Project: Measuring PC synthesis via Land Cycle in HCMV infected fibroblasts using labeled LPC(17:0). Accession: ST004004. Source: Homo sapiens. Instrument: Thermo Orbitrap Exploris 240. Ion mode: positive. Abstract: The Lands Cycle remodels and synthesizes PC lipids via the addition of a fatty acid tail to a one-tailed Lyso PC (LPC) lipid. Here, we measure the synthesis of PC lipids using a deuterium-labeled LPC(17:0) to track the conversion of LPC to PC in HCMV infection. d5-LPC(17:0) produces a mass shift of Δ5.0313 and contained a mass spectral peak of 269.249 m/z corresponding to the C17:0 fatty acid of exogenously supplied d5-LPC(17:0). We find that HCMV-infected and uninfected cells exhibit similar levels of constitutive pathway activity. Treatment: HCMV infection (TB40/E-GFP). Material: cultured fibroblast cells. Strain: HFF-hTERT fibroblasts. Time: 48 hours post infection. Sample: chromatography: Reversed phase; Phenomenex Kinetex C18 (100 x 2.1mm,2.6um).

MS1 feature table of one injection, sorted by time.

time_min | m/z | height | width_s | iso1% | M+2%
5.08 | 660.515 | 1.4e5 | 8 | 103 | -
5.08 | 418.295 | 1.2e5 | 6 | - | -
5.08 | 681.486 | 1.2e5 | 7 | - | -
5.08 | 738.609 | 9.7e4 | 4 | - | -
5.08 | 601.440 | 9.3e4 | 4 | - | -
5.08 | 254.248 | 8.3e4 | 3 | - | -
5.09 | 637.305 | 2.8e5 | 5 | 28 | -
5.09 | 654.332 | 2.2e5 | 5 | - | -
5.09 | 502.389 | 1.1e5 | 6 | - | -
5.09 | 340.216 | 9.9e4 | 3 | - | -
5.10 | 374.363 | 1.1e6 | 9 | 25 | -
5.10 | 674.439 | 1.6e5 | 10 | - | -
5.10 | 753.573 | 1.3e5 | 18 | - | -
5.10 | 818.620 | 1.3e5 | 6 | - | -
5.10 | 323.139 | 1.2e5 | 21 | - | -
5.10 | 323.256 | 1.1e5 | 5 | - | -
5.10 | 539.551 | 1.0e5 | 8 | - | -
5.10 | 423.203 | 8.2e4 | 55 | - | -
5.11 | 761.593 | 1.9e5 | 7 | 75 | -
5.11 | 703.534 | 1.1e5 | 8 | 70 | -
5.11 | 353.173 | 8.7e4 | 30 | - | -
5.12 | 496.421 | 4.6e5 | 6 | 32 | -
5.12 | 718.575 | 3.8e5 | 5 | 79 | -
5.12 | 651.141 | 1.2e5 | 3 | 92 | -
5.12 | 557.413 | 1.1e5 | 4 | - | -
5.12 | 712.477 | 9.9e4 | 4 | - | -
5.12 | 473.711 | 9.2e4 | 4 | 130 | -
5.12 | 442.228 | 8.2e4 | 32 | - | -
5.13 | 326.305 | 6.7e5 | 6 | 27 | -
5.13 | 774.594 | 1.7e5 | 5 | 49 | -
5.13 | 376.318 | 1.7e5 | 6 | - | -
5.13 | 710.062 | 1.5e5 | 6 | 100 | -
5.13 | 696.545 | 1.3e5 | 4 | - | -
5.13 | 479.394 | 1.2e5 | 6 | - | -
5.13 | 738.426 | 1.0e5 | 6 | - | -
5.14 | 336.326 | 3.1e5 | 5 | 21 | -
5.14 | 251.047 | 1.4e5 | 10 | - | -
5.14 | 452.314 | 1.3e5 | 9 | - | -
5.14 | 367.321 | 1.1e5 | 7 | - | -
5.14 | 427.186 | 8.8e4 | 29 | - | -
5.15 | 504.306 | 3.7e5 | 7 | 23 | -
5.15 | 711.586 | 2.2e5 | 4 | 101 | -
5.15 | 455.457 | 1.5e5 | 6 | - | -
5.15 | 739.593 | 1.4e5 | 29 | 51 | -
5.15 | 667.537 | 1.3e5 | 18 | - | -
5.15 | 427.426 | 9.8e4 | 3 | - | -
5.15 | 692.450 | 9.6e4 | 15 | - | -
5.16 | 369.300 | 1.0e6 | 11 | 26 | -
5.16 | 529.402 | 7.9e5 | 7 | 26 | -
5.16 | 482.324 | 7.6e5 | 7 | 31 | 5
5.16 | 614.535 | 7.0e5 | 9 | 44 | 11
5.16 | 664.455 | 6.8e5 | 9 | 41 | -
5.16 | 535.397 | 5.9e5 | 10 | 34 | -
5.16 | 669.486 | 5.6e5 | 7 | 42 | 13
5.16 | 354.337 | 3.3e5 | 6 | 22 | -
5.16 | 452.395 | 3.2e5 | 6 | 26 | -
5.16 | 730.567 | 2.7e5 | 4 | 53 | -
5.16 | 508.340 | 2.3e5 | 8 | - | -
5.16 | 526.288 | 1.6e5 | 6 | - | -
5.16 | 784.578 | 1.5e5 | 3 | - | -
5.16 | 341.150 | 1.5e5 | 33 | - | -
5.16 | 842.656 | 1.1e5 | 14 | - | -
5.16 | 703.574 | 1.1e5 | 4 | 87 | -
5.16 | 435.368 | 9.4e4 | 4 | - | -
5.16 | 747.596 | 9.3e4 | 5 | 102 | -
5.16 | 650.499 | 9.1e4 | 4 | - | -
5.16 | 294.279 | 8.6e4 | 4 | - | -
5.16 | 914.714 | 8.4e4 | 9 | - | -
5.17 | 600.520 | 1.3e5 | 6 | - | -
5.17 | 702.470 | 1.3e5 | 18 | - | -
5.17 | 797.622 | 1.2e5 | 6 | 113 | -
5.17 | 825.630 | 1.1e5 | 16 | - | -
5.17 | 532.418 | 1.0e5 | 7 | - | -
5.17 | 688.455 | 1.0e5 | 11 | - | -
5.17 | 680.475 | 9.9e4 | 8 | - | -
5.17 | 560.334 | 9.3e4 | 6 | - | -
5.17 | 608.522 | 9.0e4 | 5 | - | -
5.18 | 357.281 | 3.5e5 | 6 | 23 | -
5.18 | 686.541 | 3.3e5 | 5 | 38 | -
5.18 | 423.269 | 2.8e5 | 6 | 26 | -
5.18 | 653.525 | 2.0e5 | 3 | 71 | -
5.18 | 400.248 | 1.4e5 | 6 | - | -
5.18 | 682.465 | 1.1e5 | 8 | - | -
5.18 | 393.278 | 1.0e5 | 6 | - | -
5.18 | 505.206 | 8.9e4 | 6 | - | -
5.18 | 572.488 | 8.7e4 | 6 | - | -
5.18 | 675.493 | 8.6e4 | 6 | - | -
5.19 | 257.248 | 6.8e5 | 6 | 18 | -
5.19 | 770.667 | 6.5e5 | 4 | 51 | 19
5.19 | 401.244 | 4.8e5 | 7 | 26 | -
5.19 | 686.573 | 4.3e5 | 3 | 35 | -
5.19 | 397.273 | 3.2e5 | 6 | 23 | -
5.19 | 432.405 | 2.6e5 | 6 | 35 | -
5.19 | 709.540 | 2.6e5 | 4 | 36 | -
5.19 | 415.237 | 2.6e5 | 6 | 27 | -
5.19 | 691.529 | 2.3e5 | 4 | 47 | -
5.19 | 348.311 | 1.9e5 | 6 | - | -
5.19 | 458.401 | 1.9e5 | 7 | - | -
5.19 | 367.332 | 1.6e5 | 12 | - | -
5.19 | 437.219 | 1.5e5 | 6 | - | -
5.19 | 483.224 | 1.5e5 | 6 | - | -
5.19 | 268.263 | 1.4e5 | 5 | - | -
5.19 | 756.652 | 1.3e5 | 4 | - | -
5.19 | 739.563 | 1.3e5 | 3 | - | -
5.19 | 752.507 | 1.3e5 | 6 | 70 | -
5.19 | 769.672 | 1.2e5 | 4 | - | -
5.19 | 441.280 | 1.2e5 | 6 | - | -
5.19 | 457.329 | 1.1e5 | 5 | - | -
5.19 | 626.484 | 9.4e4 | 6 | - | -
5.19 | 503.405 | 8.5e4 | 3 | - | -
5.19 | 396.277 | 8.2e4 | 3 | - | -
5.20 | 374.307 | 1.0e6 | 6 | 22 | -
5.20 | 379.263 | 6.5e5 | 6 | 22 | -
5.20 | 239.237 | 3.7e5 | 6 | 24 | -
5.20 | 754.604 | 3.6e5 | 4 | 58 | -
5.20 | 373.311 | 2.9e5 | 6 | - | -
5.20 | 416.354 | 2.2e5 | 5 | 24 | -
5.20 | 369.240 | 2.1e5 | 7 | - | -
5.20 | 378.266 | 2.1e5 | 6 | - | -
5.20 | 388.323 | 2.1e5 | 6 | 32 | -
5.20 | 397.331 | 1.9e5 | 11 | 36 | -
5.20 | 546.353 | 1.8e5 | 9 | - | -
5.20 | 408.368 | 1.8e5 | 5 | - | -
5.20 | 496.376 | 1.6e5 | 8 | - | -
5.20 | 497.730 | 1.4e5 | 3 | - | -
5.20 | 421.254 | 1.4e5 | 6 | - | -
5.20 | 700.456 | 1.3e5 | 11 | - | -
5.20 | 421.310 | 1.1e5 | 8 | - | -
5.20 | 341.269 | 1.0e5 | 11 | - | -
5.20 | 595.164 | 9.0e4 | 11 | - | -
5.21 | 422.273 | 1.5e5 | 6 | - | -
5.21 | 713.512 | 1.1e5 | 4 | - | -
5.21 | 221.226 | 9.9e4 | 6 | - | -
5.21 | 417.336 | 8.1e4 | 8 | - | -
5.22 | 642.515 | 3.2e5 | 6 | 40 | -
5.22 | 498.399 | 1.1e5 | 10 | - | -
5.22 | 732.574 | 1.0e5 | 11 | - | -
5.22 | 371.296 | 9.0e4 | 6 | - | -
5.23 | 680.450 | 3.5e5 | 6 | 31 | -
5.23 | 550.387 | 2.0e5 | 14 | 40 | -
5.23 | 747.615 | 2.0e5 | 3 | 96 | -
5.23 | 697.529 | 1.1e5 | 3 | - | -
5.23 | 493.070 | 8.9e4 | 3 | - | -
5.24 | 704.487 | 3.5e5 | 11 | 51 | 18
5.24 | 833.651 | 1.4e5 | 4 | 79 | -
5.24 | 556.103 | 1.1e5 | 5 | 79 | -
5.25 | 304.261 | 3.7e5 | 5 | 20 | -
5.25 | 314.305 | 1.8e5 | 8 | - | -
5.25 | 689.554 | 1.8e5 | 3 | 71 | -
5.25 | 696.525 | 1.2e5 | 5 | - | -
5.25 | 709.485 | 8.2e4 | 8 | - | -
5.27 | 598.489 | 3.7e5 | 4 | 35 | -
5.27 | 527.424 | 1.8e5 | 3 | 94 | -
5.27 | 347.316 | 1.6e5 | 5 | - | -
5.27 | 790.633 | 1.6e5 | 5 | 122 | -
5.27 | 521.749 | 1.5e5 | 3 | 59 | -
5.27 | 649.427 | 8.2e4 | 6 | - | -
5.27 | 775.591 | 8.1e4 | 5 | - | -
5.29 | 652.500 | 1.3e5 | 4 | 37 | -
5.30 | 783.644 | 1.8e5 | 3 | 78 | -
5.30 | 343.169 | 1.7e5 | 9 | - | -
5.30 | 708.481 | 1.6e5 | 10 | - | -
5.30 | 517.424 | 1.1e5 | 4 | - | -
5.30 | 733.075 | 9.7e4 | 8 | - | -
5.30 | 534.356 | 9.1e4 | 6 | - | -
5.31 | 554.463 | 3.2e5 | 5 | 32 | -
5.33 | 265.253 | 8.5e5 | 6 | 18 | -
5.33 | 400.323 | 3.2e5 | 4 | 24 | -
5.33 | 405.278 | 2.5e5 | 6 | 24 | -
5.33 | 706.466 | 2.4e5 | 6 | 39 | -
5.33 | 303.289 | 2.2e5 | 5 | - | -
5.33 | 826.661 | 1.9e5 | 4 | 88 | -
5.33 | 247.242 | 1.8e5 | 7 | - | -
5.33 | 458.421 | 1.7e5 | 4 | 27 | -
5.33 | 608.473 | 1.4e5 | 5 | 37 | -
5.33 | 484.416 | 1.4e5 | 4 | - | -
5.33 | 725.584 | 1.4e5 | 3 | 81 | -
5.33 | 383.296 | 1.0e5 | 4 | - | -
5.33 | 580.457 | 1.0e5 | 4 | - | -
5.33 | 703.539 | 9.1e4 | 9 | - | -
5.34 | 696.481 | 5.2e5 | 6 | 37 | -
5.34 | 374.327 | 2.7e5 | 6 | 27 | -
5.34 | 551.444 | 1.2e5 | 6 | 96 | -
5.34 | 427.260 | 1.2e5 | 5 | - | -
5.34 | 399.327 | 9.8e4 | 6 | - | -
5.35 | 678.471 | 5.6e5 | 9 | 42 | -
5.35 | 270.279 | 4.4e5 | 5 | 16 | -
5.35 | 510.437 | 2.9e5 | 5 | 31 | -
5.35 | 415.144 | 2.8e5 | 7 | 35 | -
5.35 | 283.263 | 1.5e5 | 8 | - | -
5.35 | 492.462 | 9.7e4 | 5 | - | -
5.35 | 303.232 | 8.7e4 | 5 | - | -
5.36 | 413.324 | 1.0e6 | 5 | 27 | 4
5.36 | 391.342 | 5.3e5 | 5 | 24 | -
5.36 | 541.442 | 1.1e5 | 3 | - | -
5.36 | 819.672 | 1.1e5 | 3 | 102 | -
5.36 | 533.280 | 1.1e5 | 5 | 50 | -
5.38 | 408.368 | 1.2e5 | 6 | - | -
5.38 | 659.481 | 9.6e4 | 4 | 92 | -
5.39 | 466.410 | 1.4e5 | 5 | - | -
5.39 | 439.320 | 9.1e4 | 7 | - | -
5.39 | 496.340 | 8.3e4 | 6 | - | -
5.40 | 543.418 | 3.3e5 | 6 | 27 | -
5.40 | 538.387 | 3.0e5 | 7 | 36 | -
5.40 | 383.313 | 1.8e5 | 4 | - | -
5.40 | 862.691 | 1.3e5 | 4 | 66 | -
5.40 | 575.463 | 1.1e5 | 3 | 116 | -
5.40 | 761.613 | 8.6e4 | 3 | 77 | -
5.41 | 356.327 | 1.9e5 | 5 | 21 | -
5.41 | 378.309 | 1.8e5 | 5 | - | -
5.41 | 466.329 | 1.4e5 | 7 | 33 | -
5.41 | 408.308 | 1.4e5 | 4 | - | -
5.41 | 429.089 | 1.2e5 | 13 | 33 | -
5.41 | 637.468 | 1.2e5 | 6 | 88 | -
5.41 | 628.195 | 1.0e5 | 4 | 56 | -
5.42 | 487.447 | 5.5e5 | 5 | 28 | -
5.42 | 473.432 | 1.2e5 | 4 | 32 | -
5.42 | 570.803 | 1.1e5 | 2 | 63 | -
5.42 | 351.287 | 1.0e5 | 7 | - | -
5.43 | 722.497 | 3.5e5 | 8 | 42 | 14
5.43 | 615.456 | 1.8e5 | 4 | 59 | -
5.43 | 345.300 | 1.8e5 | 6 | - | -
5.43 | 387.182 | 9.4e4 | 5 | - | -
5.43 | 560.371 | 8.7e4 | 6 | - | -
5.44 | 367.282 | 4.3e5 | 5 | 24 | -
5.44 | 327.289 | 3.1e5 | 5 | 24 | -
5.44 | 325.211 | 2.3e5 | 5 | 23 | -
5.44 | 593.442 | 2.0e5 | 5 | 71 | -
5.44 | 319.194 | 1.4e5 | 4 | - | -
5.45 | 369.348 | 2.4e5 | 5 | 26 | -
5.45 | 523.361 | 1.5e5 | 6 | - | -
5.45 | 605.158 | 1.1e5 | 3 | 94 | -
5.46 | 419.237 | 2.7e5 | 4 | 38 | -
5.46 | 439.340 | 2.1e5 | 5 | 31 | 31
5.46 | 483.368 | 9.3e4 | 5 | - | -
5.46 | 599.482 | 8.6e4 | 6 | 92 | -
5.46 | 417.358 | 8.5e4 | 4 | - | -
5.48 | 571.429 | 2.7e5 | 4 | 46 | -
5.48 | 398.363 | 2.3e5 | 36 | - | -
5.48 | 328.321 | 2.3e5 | 5 | 25 | -
5.48 | 450.379 | 1.9e5 | 4 | 24 | -
5.48 | 518.406 | 9.0e4 | 7 | - | -
5.49 | 455.334 | 9.3e5 | 5 | 27 | -
5.49 | 372.347 | 1.5e5 | 9 | 19 | -
5.49 | 433.352 | 8.8e4 | 4 | - | -
5.49 | 612.504 | 8.7e4 | 6 | 30 | -
5.49 | 635.489 | 8.3e4 | 5 | 78 | -
5.49 | 298.310 | 8.2e4 | 5 | - | -
5.50 | 415.342 | 4.9e5 | 4 | 24 | -
5.50 | 534.473 | 8.6e4 | 5 | - | -
5.50 | 481.331 | 8.2e4 | 4 | - | -
5.51 | 296.295 | 2.9e5 | 6 | 19 | -
5.51 | 650.439 | 2.8e5 | 6 | 40 | -
5.51 | 549.416 | 2.2e5 | 5 | 54 | -
5.51 | 629.177 | 8.4e4 | 4 | 124 | -
5.53 | 527.403 | 1.7e5 | 5 | 44 | -
5.54 | 487.447 | 5.0e5 | 5 | 39 | -
5.54 | 473.431 | 9.8e4 | 4 | - | -
5.54 | 710.497 | 9.7e4 | 9 | - | -
5.55 | 317.305 | 5.7e5 | 5 | 21 | -
5.55 | 664.511 | 9.9e4 | 5 | 56 | -
5.57 | 397.293 | 3.1e5 | 6 | 22 | -
5.57 | 536.371 | 1.5e5 | 5 | - | -
5.57 | 505.389 | 1.5e5 | 6 | - | -
5.57 | 682.209 | 1.4e5 | 4 | 68 | -
5.57 | 477.434 | 9.2e4 | 3 | - | -
5.57 | 614.486 | 8.3e4 | 5 | - | -
5.58 | 676.455 | 3.9e5 | 7 | 42 | -
5.58 | 427.339 | 2.0e5 | 3 | - | -
5.58 | 476.431 | 1.6e5 | 5 | - | -
5.58 | 453.336 | 1.4e5 | 4 | - | -
5.58 | 834.240 | 1.2e5 | 4 | - | -
5.58 | 654.513 | 1.1e5 | 4 | - | -
5.58 | 693.531 | 1.1e5 | 3 | - | -
5.58 | 715.528 | 1.0e5 | 7 | - | -
5.58 | 653.530 | 1.0e5 | 6 | - | -
5.58 | 392.337 | 9.8e4 | 5 | - | -
5.58 | 530.421 | 8.5e4 | 6 | - | -
5.59 | 589.564 | 4.4e5 | 4 | 48 | -
5.59 | 342.337 | 2.4e5 | 4 | - | -
5.59 | 612.183 | 1.9e5 | 6 | - | -
5.59 | 761.219 | 1.7e5 | 6 | - | -
5.59 | 363.252 | 1.5e5 | 8 | - | -
5.59 | 489.225 | 1.3e5 | 20 | - | -
5.59 | 615.539 | 9.5e4 | 5 | - | -
5.59 | 374.326 | 8.8e4 | 3 | - | -
5.60 | 385.415 | 3.2e5 | 4 | - | -
5.60 | 709.593 | 3.0e5 | 5 | 44 | -
5.60 | 677.550 | 2.3e5 | 3 | - | -
5.60 | 539.551 | 1.8e5 | 4 | - | -
5.60 | 526.316 | 1.3e5 | 6 | - | -
5.60 | 693.614 | 1.2e5 | 4 | - | -
5.60 | 705.894 | 1.1e5 | 4 | - | -
5.61 | 692.487 | 1.8e5 | 4 | - | -
5.61 | 483.347 | 8.8e4 | 18 | - | -
5.62 | 355.252 | 2.6e5 | 3 | - | -
5.62 | 404.207 | 2.0e5 | 4 | - | -
5.62 | 904.693 | 1.6e5 | 2 | - | -
5.62 | 313.205 | 1.1e5 | 3 | - | -
5.62 | 419.316 | 1.0e5 | 6 | - | -
5.63 | 365.303 | 1.1e6 | 6 | 28 | -
5.63 | 406.298 | 6.9e5 | 6 | - | -
5.63 | 450.304 | 3.7e5 | 7 | - | -
5.63 | 664.585 | 3.2e5 | 3 | - | -
5.63 | 449.341 | 2.6e5 | 7 | - | -
5.63 | 423.309 | 1.4e5 | 4 | - | -
5.63 | 610.488 | 1.1e5 | 2 | - | -
5.64 | 343.321 | 8.8e5 | 4 | 26 | -
5.64 | 714.624 | 7.1e5 | 4 | 44 | -
5.64 | 449.285 | 4.2e5 | 6 | - | -
5.64 | 446.345 | 3.0e5 | 6 | - | -
5.64 | 653.503 | 2.9e5 | 5 | - | -
5.64 | 439.319 | 1.8e5 | 6 | - | -
5.65 | 1108.933 | 1.1e6 | 3 | 68 | -
5.65 | 726.641 | 6.4e5 | 4 | 58 | -
5.65 | 764.606 | 5.3e5 | 5 | - | -
5.65 | 441.337 | 4.6e5 | 3 | - | -
5.65 | 446.420 | 2.8e5 | 6 | - | -
5.65 | 345.336 | 2.6e5 | 4 | - | -
5.65 | 360.347 | 2.6e5 | 4 | - | -
5.65 | 786.644 | 2.5e5 | 3 | - | -
5.65 | 687.201 | 2.4e5 | 9 | - | -
5.65 | 423.214 | 2.3e5 | 8 | - | -
5.65 | 452.304 | 2.1e5 | 6 | - | -
5.65 | 721.490 | 2.0e5 | 6 | - | -
5.65 | 528.480 | 1.8e5 | 6 | - | -
5.65 | 466.275 | 1.3e5 | 6 | - | -
5.66 | 784.683 | 1.1e6 | 4 | 34 | -
5.66 | 688.499 | 8.6e5 | 3 | 38 | -
5.66 | 707.599 | 8.5e5 | 3 | 38 | -
5.66 | 773.588 | 6.9e5 | 5 | 63 | -
5.66 | 399.327 | 6.8e5 | 4 | - | -
5.66 | 397.272 | 6.3e5 | 6 | 37 | -
5.66 | 1113.887 | 6.1e5 | 3 | 88 | -
5.66 | 801.577 | 5.6e5 | 4 | 31 | -
5.66 | 1107.934 | 5.5e5 | 4 | - | -
5.66 | 693.455 | 5.2e5 | 4 | - | -
5.66 | 772.591 | 5.1e5 | 3 | - | -
5.66 | 1467.240 | 4.8e5 | 3 | - | -
5.66 | 763.565 | 4.4e5 | 4 | - | -
5.66 | 299.294 | 4.3e5 | 4 | - | -
5.66 | 443.389 | 3.9e5 | 6 | - | -
5.66 | 725.611 | 3.8e5 | 3 | - | -
5.66 | 421.309 | 3.8e5 | 5 | - | -
5.66 | 811.717 | 3.6e5 | 5 | - | -
5.66 | 805.614 | 3.5e5 | 4 | - | -
5.66 | 368.425 | 3.4e5 | 6 | - | -
5.66 | 424.308 | 3.0e5 | 5 | - | -
5.66 | 678.471 | 2.7e5 | 6 | - | -
5.66 | 809.610 | 2.5e5 | 6 | - | -
5.66 | 1011.811 | 2.5e5 | 2 | - | -
5.66 | 500.448 | 1.7e5 | 5 | - | -
5.66 | 531.444 | 1.7e5 | 8 | - | -
5.66 | 713.627 | 1.7e5 | 5 | - | -
5.66 | 852.727 | 1.6e5 | 5 | - | -
5.66 | 813.584 | 1.5e5 | 8 | - | -
5.67 | 425.304 | 9.8e5 | 6 | 25 | -
5.67 | 769.574 | 7.9e5 | 4 | 39 | 78
5.67 | 249.258 | 6.4e5 | 5 | - | -
5.67 | 783.613 | 3.7e5 | 4 | - | -
5.67 | 415.358 | 3.4e5 | 5 | - | -
5.67 | 664.455 | 3.3e5 | 4 | - | -
5.67 | 698.255 | 3.1e5 | 6 | 48 | -
5.67 | 418.389 | 3.0e5 | 5 | - | -
5.67 | 761.220 | 2.3e5 | 5 | - | -
5.67 | 578.418 | 2.0e5 | 7 | - | -
5.67 | 724.513 | 1.8e5 | 9 | - | -
5.67 | 384.327 | 1.8e5 | 6 | - | -
5.67 | 420.349 | 1.7e5 | 6 | - | -
5.68 | 444.385 | 1.1e6 | 6 | 34 | -
5.68 | 486.432 | 7.2e5 | 7 | 45 | -
5.68 | 384.316 | 3.4e5 | 6 | - | -
5.68 | 327.326 | 3.1e5 | 6 | - | -
5.68 | 734.532 | 2.5e5 | 5 | - | -
5.68 | 768.580 | 1.8e5 | 4 | - | -
5.68 | 381.167 | 1.7e5 | 13 | - | -
5.68 | 479.319 | 1.3e5 | 8 | - | -
5.70 | 451.300 | 7.6e5 | 6 | - | -
5.70 | 443.268 | 5.6e5 | 6 | 35 | -
5.70 | 441.373 | 3.8e5 | 4 | - | -
5.70 | 469.311 | 3.5e5 | 5 | - | -
5.70 | 419.352 | 2.7e5 | 4 | - | -
5.70 | 750.528 | 2.3e5 | 6 | - | -
5.70 | 445.349 | 1.8e5 | 3 | - | -
5.70 | 586.504 | 1.7e5 | 4 | - | -
5.70 | 465.249 | 1.7e5 | 3 | - | -
5.70 | 528.410 | 9.6e4 | 5 | - | -
5.71 | 429.276 | 6.4e5 | 4 | - | -
5.71 | 702.213 | 2.4e5 | 5 | - | -
5.71 | 703.214 | 1.9e5 | 3 | - | -
5.73 | 808.652 | 1.7e5 | 4 | - | -
5.73 | 677.583 | 1.1e5 | 5 | - | -
5.74 | 1125.688 | 1.2e5 | 3 | - | -
5.75 | 402.322 | 4.1e5 | 4 | 27 | -
5.75 | 327.227 | 2.4e5 | 4 | - | -
5.75 | 342.337 | 2.1e5 | 6 | 30 | -
5.75 | 306.277 | 1.2e5 | 4 | - | -
5.76 | 321.210 | 2.0e5 | 4 | - | -
5.76 | 490.447 | 1.8e5 | 5 | 28 | -
5.76 | 728.588 | 1.3e5 | 4 | 34 | -
